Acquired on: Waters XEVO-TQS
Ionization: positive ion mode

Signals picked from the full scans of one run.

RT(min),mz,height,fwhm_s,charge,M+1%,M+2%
7.13,162.713,5.2e6,33,-,-,-
7.13,227.358,4.9e6,12,-,-,-
7.13,180.314,4.9e6,4,-,-,-
7.13,360.105,4.6e6,7,-,-,-
7.15,189.083,7.7e6,39,-,-,-
7.15,278.690,6.3e6,8,-,-,-
7.15,189.275,6.2e6,52,-,-,-
7.15,219.038,5.7e6,5,-,-,-
7.15,406.893,5.6e6,12,-,-,-
7.15,214.109,4.6e6,7,-,-,-
7.15,182.939,4.5e6,18,-,-,-
7.17,156.505,6.5e6,166,-,-,-
7.17,163.161,5.2e6,17,-,-,-
7.19,219.102,5.9e6,11,-,-,-
7.19,163.993,5.9e6,22,-,-,-
7.19,166.809,5.4e6,45,-,-,-
7.19,360.169,5.3e6,9,-,-,-
7.19,161.753,4.9e6,5,-,-,-
7.19,167.129,4.7e6,20,-,-,-
7.20,287.971,6.9e6,59,-,-,-
7.20,288.035,6.8e6,50,-,-,-
7.20,183.003,4.7e6,9,-,-,-
7.22,181.659,1.1e7,31,-,-,-
7.22,128.342,6.2e6,63,-,-,-
7.22,166.681,5.7e6,32,-,-,-
7.22,59.345,5.5e6,36,-,-,-
7.22,166.873,5.0e6,42,-,-,-
7.22,149.208,4.9e6,13,-,-,-
7.22,144.344,4.7e6,5,-,-,-
7.22,172.634,4.1e6,7,-,-,-
7.24,161.817,6.1e6,8,-,-,-
7.24,193.115,5.4e6,12,-,-,-
7.24,330.727,5.2e6,7,-,-,-
7.24,452.784,4.4e6,8,-,-,-
7.24,162.137,4.0e6,8,-,-,-
7.24,330.598,3.9e6,10,-,-,-
7.25,287.907,5.6e6,44,-,-,-
7.25,278.626,5.5e6,56,-,-,-
7.27,219.230,5.8e6,21,-,-,-
7.29,55.952,5.0e6,5,-,-,-
